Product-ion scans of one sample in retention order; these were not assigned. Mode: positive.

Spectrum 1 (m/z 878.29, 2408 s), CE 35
655.938,"2"
810.268,"1"
851.617,"2"
861.788,"9"
864.316,"100"
865.881,"3"
866.905,"2"
867.921,"1"

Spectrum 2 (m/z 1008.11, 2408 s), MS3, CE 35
528.665,"28"
543.665,"25"
589.934,"38"
600.523,"34"
696.720,"40"
710.895,"26"
808.306,"37"
809.868,"100"
810.557,"23"
885.811,"56"
939.372,"45"
941.470,"25"
945.469,"24"
946.863,"28"
951.580,"53"
969.512,"34"
970.805,"76"
976.828,"35"
983.335,"73"
984.491,"34"
989.353,"49"
994.924,"28"

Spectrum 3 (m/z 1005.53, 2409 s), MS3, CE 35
407.154,"13"
433.056,"11"
467.687,"5"
581.886,"7"
628.400,"6"
637.287,"27"
647.195,"7"
713.451,"9"
723.129,"19"
779.142,"5"
810.620,"10"
882.956,"21"
904.755,"59"
974.602,"51"
983.597,"100"

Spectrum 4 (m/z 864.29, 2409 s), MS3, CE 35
387.523,"9"
575.882,"12"
590.972,"9"
628.546,"9"
656.078,"36"
693.201,"21"
710.747,"19"
717.811,"19"
741.780,"19"
746.213,"22"
747.008,"10"
807.215,"15"
808.319,"13"
809.238,"10"
810.162,"100"
811.355,"17"
815.547,"12"
829.333,"10"
831.936,"36"
846.989,"23"
847.936,"10"
851.400,"63"

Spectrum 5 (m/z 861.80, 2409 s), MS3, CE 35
243.134,"35"
296.362,"11"
327.188,"41"
476.821,"100"
501.106,"53"
591.010,"95"
710.786,"21"
739.689,"29"
747.008,"29"
798.175,"74"
801.674,"26"
810.475,"57"
847.599,"79"

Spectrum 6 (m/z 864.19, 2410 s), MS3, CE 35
500.498,"23"
631.425,"22"
656.154,"43"
692.887,"22"
696.732,"38"
710.751,"30"
711.455,"19"
718.222,"40"
741.927,"56"
746.185,"38"
758.485,"25"
770.800,"52"
773.872,"21"
778.940,"22"
791.868,"22"
796.200,"20"
801.730,"24"
808.728,"21"
809.785,"93"
810.582,"78"
831.865,"71"
851.656,"100"

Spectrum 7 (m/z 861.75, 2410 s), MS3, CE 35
629.511,"7"
644.384,"6"
646.721,"42"
689.124,"34"
710.485,"21"
736.271,"69"
742.973,"6"
745.758,"10"
754.803,"41"
758.104,"31"
771.278,"25"
786.791,"18"
809.661,"28"
811.241,"3"
829.641,"100"
846.859,"7"

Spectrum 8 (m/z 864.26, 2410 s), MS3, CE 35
448.366,"17"
591.380,"22"
628.563,"17"
635.920,"15"
639.472,"14"
646.284,"14"
656.128,"55"
656.938,"17"
699.388,"15"
723.028,"28"
746.602,"30"
770.642,"35"
807.367,"16"
810.032,"39"
810.641,"100"
811.313,"14"
812.222,"26"
813.418,"19"
834.574,"23"
848.590,"25"
849.818,"27"
851.670,"33"

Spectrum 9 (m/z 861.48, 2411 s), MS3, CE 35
541.031,"13"
632.526,"41"
699.726,"36"
736.040,"11"
742.009,"42"
771.631,"37"
806.462,"100"
810.561,"44"
823.202,"15"
848.494,"59"
849.898,"43"

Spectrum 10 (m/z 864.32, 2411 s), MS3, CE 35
589.340,"15"
591.085,"37"
635.750,"27"
645.984,"16"
656.132,"26"
699.290,"49"
710.664,"49"
741.837,"22"
754.582,"20"
771.157,"34"
774.283,"31"
808.810,"24"
810.244,"100"
829.389,"20"
831.963,"31"
835.657,"18"
846.352,"26"
847.102,"18"
848.129,"17"
849.474,"14"
851.447,"36"
852.094,"19"

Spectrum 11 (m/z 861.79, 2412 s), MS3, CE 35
364.214,"15"
548.577,"28"
632.018,"11"
637.518,"24"
655.876,"48"
709.372,"71"
715.834,"100"
761.312,"45"
765.364,"38"
771.382,"33"
810.562,"48"

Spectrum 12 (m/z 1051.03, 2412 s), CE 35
710.475,"1"
810.228,"4"
974.372,"2"
983.678,"1"
985.012,"1"
1002.222,"7"
1005.340,"2"
1010.470,"1"
1011.559,"1"
1012.684,"1"
1013.491,"1"
1015.545,"5"
1018.365,"48"
1019.305,"1"
1021.354,"10"
1023.052,"1"
1023.681,"2"
1031.813,"8"
1034.086,"12"
1034.770,"100"
1036.761,"2"
1037.678,"2"

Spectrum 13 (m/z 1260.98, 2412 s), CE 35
1072.392,"2"
1160.570,"2"
1195.618,"2"
1196.232,"2"
1201.069,"2"
1202.261,"9"
1203.315,"2"
1205.714,"5"
1209.116,"2"
1211.964,"2"
1215.602,"2"
1218.236,"6"
1220.962,"3"
1221.686,"36"
1222.445,"3"
1225.369,"13"
1234.470,"2"
1237.734,"10"
1241.272,"100"
1241.980,"5"
1242.693,"3"
1243.374,"2"

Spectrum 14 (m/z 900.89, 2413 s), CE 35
715.342,"1"
810.307,"2"
856.571,"1"
859.053,"8"
870.497,"4"
873.071,"51"
874.526,"2"
878.119,"1"
884.495,"11"
887.001,"100"
887.750,"3"
888.429,"2"
889.433,"2"

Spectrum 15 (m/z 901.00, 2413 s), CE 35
715.473,"2"
810.211,"3"
856.553,"1"
859.130,"8"
868.128,"1"
870.573,"3"
873.013,"54"
873.887,"3"
874.839,"1"
878.363,"2"
881.753,"2"
884.527,"8"
887.066,"100"
888.553,"2"
889.475,"1"

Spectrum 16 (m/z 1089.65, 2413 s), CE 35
872.995,"14"
940.362,"19"
954.648,"36"
955.523,"22"
1000.946,"29"
1019.455,"9"
1026.230,"9"
1027.992,"20"
1028.702,"65"
1033.212,"68"
1036.907,"12"
1053.151,"12"
1054.811,"40"
1056.908,"14"
1058.016,"18"
1061.775,"69"
1067.563,"13"
1070.104,"20"
1072.881,"100"
1073.592,"50"
1074.605,"10"
1076.525,"17"

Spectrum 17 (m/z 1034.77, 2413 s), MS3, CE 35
589.440,"1"
696.715,"1"
745.826,"1"
810.131,"4"
966.358,"3"
974.457,"2"
996.228,"1"
999.227,"6"
1000.055,"2"
1002.118,"27"
1005.209,"2"
1007.987,"3"
1011.154,"1"
1015.215,"7"
1016.053,"1"
1018.308,"100"
1018.993,"5"
1019.799,"2"
1020.934,"4"
1022.067,"2"
1022.915,"1"
1023.787,"1"

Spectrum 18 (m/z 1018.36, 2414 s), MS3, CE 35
590.021,"2"
598.609,"2"
791.562,"2"
802.478,"1"
810.483,"9"
811.858,"3"
824.058,"1"
834.745,"2"
841.175,"3"
939.639,"3"
964.574,"4"
974.519,"5"
980.595,"4"
982.141,"4"
983.338,"4"
996.641,"8"
999.072,"9"
1000.118,"4"
1002.032,"100"
1002.837,"2"
1003.515,"2"
1006.824,"6"

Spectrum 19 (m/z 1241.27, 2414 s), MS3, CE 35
710.648,"2"
746.660,"2"
810.039,"3"
810.757,"2"
923.265,"1"
1020.935,"2"
1072.280,"1"
1122.254,"1"
1157.141,"2"
1176.943,"2"
1177.561,"1"
1198.519,"7"
1202.092,"12"
1205.340,"6"
1206.053,"3"
1214.734,"5"
1217.440,"3"
1218.114,"7"
1218.903,"1"
1221.659,"100"
1222.661,"4"
1226.151,"1"

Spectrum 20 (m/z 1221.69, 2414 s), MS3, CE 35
575.653,"3"
732.010,"3"
745.790,"4"
810.232,"2"
877.142,"4"
877.928,"2"
910.204,"2"
929.041,"4"
933.423,"4"
1002.689,"4"
1097.761,"2"
1098.488,"8"
1124.775,"4"
1145.751,"3"
1177.583,"2"
1181.787,"2"
1193.830,"2"
1195.612,"7"
1198.800,"21"
1202.151,"100"
1203.462,"6"
1205.388,"2"

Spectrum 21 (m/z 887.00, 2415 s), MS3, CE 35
591.201,"1"
682.859,"1"
786.399,"1"
810.164,"1"
811.013,"2"
812.071,"1"
817.654,"1"
845.341,"2"
856.457,"4"
859.041,"39"
860.097,"2"
861.774,"2"
867.949,"1"
870.565,"9"
873.010,"100"
873.872,"8"
875.115,"3"
876.048,"2"

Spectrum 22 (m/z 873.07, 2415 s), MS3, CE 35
528.451,"2"
602.969,"2"
613.467,"4"
631.151,"2"
645.911,"2"
650.216,"7"
676.703,"3"
682.399,"5"
683.608,"2"
737.460,"4"
757.504,"2"
761.937,"2"
803.613,"3"
809.926,"4"
811.263,"2"
821.247,"3"
840.082,"2"
845.503,"5"
856.808,"6"
858.937,"100"
859.641,"7"
862.149,"8"

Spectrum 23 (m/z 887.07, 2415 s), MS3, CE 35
655.246,"1"
705.923,"2"
710.511,"1"
711.199,"1"
729.650,"1"
746.248,"2"
803.904,"2"
810.281,"4"
811.216,"1"
856.586,"6"
859.082,"29"
859.876,"5"
865.336,"1"
868.059,"2"
870.598,"9"
873.023,"100"
874.282,"4"

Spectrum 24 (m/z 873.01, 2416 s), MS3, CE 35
734.056,"2"
764.895,"2"
770.239,"2"
810.602,"5"
813.621,"1"
826.717,"2"
829.316,"1"
831.890,"1"
835.584,"2"
836.324,"1"
840.948,"4"
845.589,"3"
856.579,"16"
857.854,"2"
859.052,"100"
859.718,"12"
860.646,"2"
861.912,"2"

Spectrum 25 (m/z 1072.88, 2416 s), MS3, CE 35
522.396,"15"
644.245,"19"
680.817,"42"
700.520,"19"
719.357,"15"
815.625,"28"
873.804,"14"
877.016,"82"
880.740,"6"
889.588,"16"
946.971,"30"
976.958,"9"
979.445,"18"
982.562,"14"
998.457,"3"
1043.734,"23"
1053.413,"56"
1054.803,"25"
1056.562,"100"

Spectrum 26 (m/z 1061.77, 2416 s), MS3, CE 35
425.988,"16"
438.397,"20"
517.950,"12"
581.357,"9"
641.376,"12"
681.054,"22"
780.719,"57"
810.057,"15"
874.391,"12"
989.823,"21"
990.471,"14"
1006.789,"18"
1022.163,"41"
1032.683,"100"
1037.331,"89"
1045.958,"47"

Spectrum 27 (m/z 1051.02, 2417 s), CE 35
809.958,"2"
810.578,"3"
974.606,"1"
985.621,"2"
996.915,"1"
999.276,"2"
1002.039,"8"
1005.398,"2"
1007.882,"1"
1011.059,"1"
1012.221,"1"
1015.611,"6"
1016.633,"1"
1018.347,"31"
1019.158,"2"
1020.229,"1"
1021.252,"4"
1023.374,"2"
1031.842,"6"
1034.656,"100"
1035.702,"3"
1036.373,"2"

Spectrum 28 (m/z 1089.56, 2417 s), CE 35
873.054,"25"
940.286,"16"
941.260,"10"
954.811,"30"
1001.126,"21"
1008.651,"11"
1019.616,"10"
1028.261,"36"
1029.334,"15"
1033.260,"45"
1036.911,"13"
1050.263,"12"
1052.807,"14"
1054.724,"50"
1056.518,"12"
1061.392,"43"
1067.974,"18"
1068.845,"13"
1070.219,"18"
1073.041,"100"
1074.488,"22"
1075.353,"10"

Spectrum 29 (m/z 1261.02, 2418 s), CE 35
810.291,"4"
983.506,"2"
1063.862,"1"
1192.131,"2"
1196.296,"2"
1201.314,"2"
1202.211,"7"
1203.332,"1"
1205.870,"17"
1209.117,"3"
1212.223,"2"
1215.750,"1"
1218.243,"7"
1219.007,"1"
1221.786,"49"
1225.401,"22"
1234.100,"3"
1237.875,"9"
1241.316,"100"
1242.274,"6"
1243.211,"2"
1244.863,"1"

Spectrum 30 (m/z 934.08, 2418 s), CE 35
801.653,"13"
810.616,"12"
833.343,"15"
843.548,"13"
845.846,"16"
849.349,"100"
855.378,"17"
860.094,"33"
863.616,"74"
864.526,"13"
873.329,"37"
874.093,"12"
888.598,"38"
896.184,"19"
900.723,"13"
904.812,"15"
906.141,"20"
907.414,"17"
910.168,"39"
911.457,"24"
915.446,"16"
917.429,"36"

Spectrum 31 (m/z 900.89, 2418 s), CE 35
859.100,"5"
870.529,"4"
873.031,"41"
873.778,"3"
878.152,"2"
881.998,"1"
884.397,"6"
886.991,"100"
887.833,"2"
888.719,"1"
889.676,"1"

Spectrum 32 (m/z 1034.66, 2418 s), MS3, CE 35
705.819,"1"
710.865,"2"
809.933,"3"
810.721,"3"
939.845,"2"
951.108,"1"
966.413,"2"
974.208,"3"
974.835,"2"
978.775,"1"
980.783,"1"
999.083,"3"
1001.989,"23"
1003.737,"1"
1005.080,"8"
1015.458,"9"
1018.342,"100"
1019.421,"5"
1020.409,"2"
1021.372,"2"
1023.257,"3"

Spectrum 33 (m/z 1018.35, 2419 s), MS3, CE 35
575.434,"5"
582.146,"3"
646.364,"3"
710.482,"5"
796.960,"3"
801.385,"6"
810.327,"14"
844.641,"3"
870.639,"3"
873.409,"3"
898.193,"4"
965.965,"3"
967.500,"3"
974.570,"4"
983.035,"5"
986.795,"6"
992.913,"4"
996.740,"6"
999.254,"7"
1001.908,"100"
1002.649,"13"
1006.606,"8"

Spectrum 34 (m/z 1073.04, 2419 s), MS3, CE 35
400.936,"10"
441.387,"9"
949.289,"31"
954.703,"26"
968.275,"8"
997.403,"10"
1001.401,"86"
1008.436,"17"
1014.584,"29"
1015.520,"11"
1028.580,"14"
1029.673,"8"
1030.909,"18"
1035.318,"100"
1037.574,"80"
1039.704,"22"
1055.795,"9"

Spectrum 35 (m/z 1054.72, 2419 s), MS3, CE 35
339.133,"21"
425.764,"11"
562.589,"12"
670.420,"15"
734.770,"15"
753.969,"28"
870.551,"13"
875.237,"9"
907.064,"45"
969.820,"98"
985.909,"80"
1001.593,"41"
1008.532,"100"
1011.356,"68"
1033.195,"90"

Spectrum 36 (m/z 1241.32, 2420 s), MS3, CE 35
746.126,"3"
809.795,"6"
810.583,"3"
826.513,"2"
891.044,"1"
951.624,"2"
966.218,"2"
984.011,"3"
985.162,"2"
1076.138,"3"
1087.619,"2"
1151.497,"2"
1170.767,"3"
1176.545,"2"
1193.982,"2"
1201.977,"28"
1202.697,"4"
1205.740,"11"
1206.452,"5"
1218.205,"12"
1221.682,"100"
1222.729,"2"

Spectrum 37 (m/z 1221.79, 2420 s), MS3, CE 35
589.363,"1"
697.075,"4"
710.667,"4"
725.632,"2"
766.062,"4"
810.652,"3"
816.780,"3"
822.354,"2"
934.489,"2"
939.769,"1"
962.466,"3"
969.362,"4"
974.666,"2"
1052.695,"3"
1178.093,"1"
1180.715,"1"
1195.531,"4"
1198.276,"10"
1198.948,"5"
1202.072,"100"
1203.032,"16"
1205.521,"2"

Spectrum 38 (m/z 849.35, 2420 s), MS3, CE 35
366.147,"15"
415.613,"10"
751.531,"68"
767.687,"22"
772.679,"9"
790.426,"24"
809.626,"28"
822.851,"100"
826.089,"38"
826.843,"79"

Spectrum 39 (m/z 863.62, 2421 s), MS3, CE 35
273.757,"8"
284.160,"6"
449.581,"14"
498.245,"16"
612.640,"7"
647.690,"31"
662.291,"35"
669.422,"11"
680.383,"9"
688.617,"24"
694.107,"28"
725.011,"18"
751.236,"14"
778.020,"37"
780.613,"27"
815.551,"100"
817.142,"21"
833.268,"14"
840.276,"82"
843.725,"68"
844.469,"35"
846.103,"5"

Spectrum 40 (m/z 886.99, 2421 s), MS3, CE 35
453.406,"1"
591.279,"3"
623.877,"2"
762.176,"4"
786.457,"1"
810.106,"5"
826.473,"2"
830.623,"3"
835.294,"2"
840.578,"2"
845.244,"3"
853.859,"7"
854.733,"14"
859.004,"55"
859.955,"4"
861.441,"3"
864.496,"2"
870.316,"16"
871.214,"1"
873.025,"100"
873.898,"4"
874.889,"4"

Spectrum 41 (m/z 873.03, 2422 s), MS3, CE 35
501.960,"2"
591.357,"2"
647.065,"2"
656.044,"1"
668.720,"3"
670.865,"2"
686.989,"1"
712.328,"4"
740.942,"3"
765.027,"2"
766.719,"2"
810.195,"4"
817.393,"2"
819.085,"2"
835.546,"7"
840.725,"3"
845.884,"4"
856.243,"12"
857.084,"2"
858.999,"100"
859.685,"19"
862.500,"3"

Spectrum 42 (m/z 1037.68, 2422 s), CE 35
696.862,"1"
710.566,"2"
810.139,"4"
966.271,"1"
969.613,"1"
974.560,"1"
983.855,"2"
989.241,"1"
995.047,"1"
999.710,"1"
1002.094,"3"
1005.059,"34"
1006.583,"1"
1008.074,"6"
1015.597,"3"
1018.342,"7"
1018.964,"4"
1020.189,"5"
1021.390,"100"
1022.776,"5"
1023.672,"3"
1024.492,"3"

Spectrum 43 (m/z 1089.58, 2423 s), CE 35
873.042,"30"
940.248,"25"
954.818,"50"
968.751,"19"
996.631,"15"
1000.892,"24"
1020.024,"14"
1028.208,"62"
1033.321,"93"
1036.699,"23"
1044.542,"14"
1052.848,"32"
1054.474,"30"
1055.185,"37"
1056.504,"38"
1057.145,"20"
1061.447,"100"
1067.729,"21"
1070.184,"55"
1072.535,"48"
1073.294,"98"
1076.615,"17"

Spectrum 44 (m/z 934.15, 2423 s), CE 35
683.382,"12"
746.570,"13"
801.123,"11"
826.743,"27"
833.453,"27"
844.318,"11"
849.583,"31"
863.475,"100"
864.132,"51"
869.325,"31"
873.087,"69"
884.768,"19"
890.579,"21"
893.451,"11"
896.111,"40"
898.888,"15"
905.985,"17"
910.100,"18"
913.157,"14"
917.650,"22"
919.300,"27"
920.105,"31"

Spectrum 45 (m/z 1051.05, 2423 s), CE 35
810.266,"2"
939.599,"1"
975.867,"1"
983.991,"1"
996.878,"2"
1002.156,"7"
1005.134,"2"
1010.926,"1"
1012.333,"1"
1015.285,"4"
1018.398,"45"
1019.706,"3"
1020.842,"2"
1021.457,"4"
1023.510,"1"
1025.179,"1"
1028.493,"1"
1031.646,"6"
1034.144,"7"
1034.763,"100"
1036.071,"3"
1037.240,"2"

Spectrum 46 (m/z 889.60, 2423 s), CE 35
794.512,"1"
810.198,"3"
859.018,"2"
861.704,"37"
864.628,"3"
870.372,"1"
873.176,"7"
875.689,"100"
877.515,"2"

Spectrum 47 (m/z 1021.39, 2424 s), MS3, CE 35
591.605,"2"
646.148,"5"
671.588,"2"
710.373,"3"
746.163,"3"
802.453,"4"
810.186,"9"
811.087,"2"
898.189,"2"
938.842,"2"
951.154,"2"
974.494,"2"
975.238,"3"
983.179,"5"
983.902,"3"
985.788,"3"
999.738,"3"
1001.725,"2"
1002.342,"13"
1005.039,"100"
1006.131,"12"
1007.306,"2"

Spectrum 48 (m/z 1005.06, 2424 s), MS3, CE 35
508.949,"20"
568.238,"33"
590.089,"46"
606.455,"30"
646.536,"25"
737.010,"80"
737.693,"35"
764.391,"30"
808.114,"40"
810.443,"66"
904.534,"40"
917.788,"35"
921.807,"21"
933.367,"32"
939.199,"26"
946.933,"53"
951.692,"31"
956.454,"24"
974.257,"100"
975.106,"22"
978.749,"39"
984.298,"51"

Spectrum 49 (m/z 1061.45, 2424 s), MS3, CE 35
465.255,"5"
661.884,"5"
680.200,"6"
854.125,"8"
947.429,"14"
955.992,"31"
957.293,"18"
975.843,"5"
976.763,"8"
983.597,"8"
1026.335,"2"
1032.264,"35"
1033.098,"17"
1036.953,"100"
1037.893,"5"

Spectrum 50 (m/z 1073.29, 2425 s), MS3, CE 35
425.298,"5"
546.260,"20"
666.611,"9"
746.496,"18"
852.184,"14"
853.021,"27"
872.794,"15"
873.686,"11"
900.806,"28"
915.622,"64"
955.233,"64"
976.323,"74"
988.842,"46"
1000.771,"26"
1001.828,"26"
1018.944,"84"
1049.203,"46"
1050.580,"92"
1053.350,"100"

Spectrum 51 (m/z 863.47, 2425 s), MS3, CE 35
435.657,"22"
552.791,"29"
576.459,"20"
669.168,"29"
761.061,"11"
762.445,"14"
769.877,"26"
815.217,"9"
833.581,"47"
837.630,"6"
838.848,"100"
840.461,"88"
843.533,"14"
846.400,"18"
848.369,"63"
849.687,"35"

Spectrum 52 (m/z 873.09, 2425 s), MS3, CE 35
436.898,"38"
620.380,"10"
641.900,"29"
669.305,"16"
746.470,"55"
751.638,"45"
760.061,"54"
775.445,"15"
779.118,"88"
807.616,"100"
829.994,"57"
853.709,"25"
855.776,"100"
858.579,"14"
864.463,"56"

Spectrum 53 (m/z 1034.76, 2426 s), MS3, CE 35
591.085,"1"
810.298,"3"
829.249,"2"
835.057,"1"
861.489,"2"
924.869,"1"
926.377,"1"
965.364,"1"
974.657,"2"
981.913,"1"
985.861,"1"
997.028,"4"
999.120,"7"
1001.893,"20"
1004.984,"9"
1013.846,"4"
1015.130,"17"
1018.243,"100"
1019.324,"6"
1020.250,"2"
1021.270,"5"
1022.051,"2"

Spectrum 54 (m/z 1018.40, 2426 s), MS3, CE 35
591.149,"5"
710.977,"3"
734.163,"3"
764.584,"3"
809.954,"9"
810.926,"9"
898.846,"9"
926.923,"4"
939.854,"3"
948.182,"4"
951.505,"4"
961.220,"8"
964.214,"3"
967.044,"5"
980.487,"9"
993.377,"4"
994.214,"6"
995.850,"3"
999.383,"16"
1001.956,"100"
1003.454,"4"
1004.769,"3"

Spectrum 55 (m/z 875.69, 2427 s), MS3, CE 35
649.894,"1"
682.592,"1"
764.800,"1"
810.208,"3"
811.267,"1"
812.173,"1"
835.052,"1"
840.707,"1"
843.734,"1"
854.657,"1"
856.434,"1"
859.012,"7"
861.690,"100"
862.977,"4"
863.745,"1"
864.542,"2"

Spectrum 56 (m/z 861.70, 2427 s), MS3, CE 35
469.439,"15"
580.472,"12"
591.535,"16"
601.012,"15"
646.113,"26"
650.458,"38"
680.549,"33"
681.543,"12"
687.055,"44"
712.552,"12"
715.347,"17"
764.644,"24"
787.755,"23"
793.939,"16"
801.044,"15"
809.033,"17"
809.896,"100"
819.149,"22"
823.046,"47"
830.690,"34"
841.739,"23"
849.216,"16"

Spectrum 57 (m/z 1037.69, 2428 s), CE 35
589.710,"1"
710.626,"1"
746.132,"1"
810.369,"6"
835.203,"1"
867.795,"1"
941.696,"1"
967.132,"1"
975.153,"1"
978.588,"1"
983.468,"4"
999.900,"2"
1002.011,"2"
1005.066,"31"
1005.971,"2"
1007.659,"2"
1008.282,"4"
1018.249,"15"
1020.208,"3"
1021.399,"100"
1022.790,"7"
1024.010,"2"

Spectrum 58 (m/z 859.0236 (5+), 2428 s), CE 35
630.934,"7"
692.430,"12"
746.464,"9"
804.930,"8"
833.131,"11"
929.841,"14"
945.541,"11"
954.850,"10"
964.279,"10"
1019.115,"8"
1021.957,"6"
1026.889,"100"
1028.574,"11"
1036.795,"9"
1037.720,"14"
1039.742,"7"
1040.944,"47"
1041.636,"12"
1109.631,"8"
1840.346,"6"
1939.863,"14"
1990.445,"10"

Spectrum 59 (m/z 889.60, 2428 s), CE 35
762.411,"1"
810.437,"3"
859.052,"4"
861.666,"38"
862.561,"3"
864.883,"1"
868.167,"2"
870.788,"1"
873.078,"10"
875.660,"100"
876.690,"2"
877.306,"4"
878.147,"1"

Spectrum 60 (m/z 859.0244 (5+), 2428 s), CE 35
668.405,"7"
746.626,"14"
795.786,"13"
804.963,"8"
930.065,"7"
945.683,"8"
954.848,"17"
964.511,"8"
986.155,"10"
1022.589,"14"
1026.912,"100"
1027.984,"10"
1028.665,"13"
1037.524,"13"
1038.188,"6"
1039.841,"10"
1041.199,"74"
1072.983,"9"
1110.322,"9"
1201.910,"6"
1981.501,"8"
1999.999,"12"

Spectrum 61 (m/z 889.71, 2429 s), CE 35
810.044,"1"
859.166,"2"
861.696,"33"
862.916,"1"
864.410,"2"
870.654,"2"
873.172,"10"
875.607,"100"
876.665,"4"
877.430,"3"
878.455,"1"

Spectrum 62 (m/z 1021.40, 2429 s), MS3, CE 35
589.379,"2"
649.057,"3"
712.922,"2"
810.061,"5"
810.806,"6"
818.069,"2"
834.820,"5"
873.230,"3"
903.333,"2"
939.762,"4"
967.300,"5"
970.002,"2"
974.414,"5"
983.523,"6"
986.445,"3"
991.624,"3"
994.606,"3"
998.013,"3"
1002.178,"14"
1002.929,"9"
1005.109,"100"
1006.194,"9"

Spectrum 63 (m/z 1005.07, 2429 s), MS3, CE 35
520.990,"94"
644.647,"18"
660.067,"22"
671.352,"23"
680.501,"43"
709.720,"27"
710.649,"53"
746.069,"39"
793.984,"78"
810.428,"57"
835.357,"100"
841.202,"19"
881.879,"94"
882.637,"21"
934.936,"54"
964.854,"24"
965.513,"30"
969.740,"70"
974.198,"89"
975.020,"14"
975.670,"45"
980.648,"64"

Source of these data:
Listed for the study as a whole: food metagenome, blank sample
MS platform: LTQ-FT (Thermo Fisher Scientific)
Run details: food: Liquid milk; organism: food metagenome
Dataset: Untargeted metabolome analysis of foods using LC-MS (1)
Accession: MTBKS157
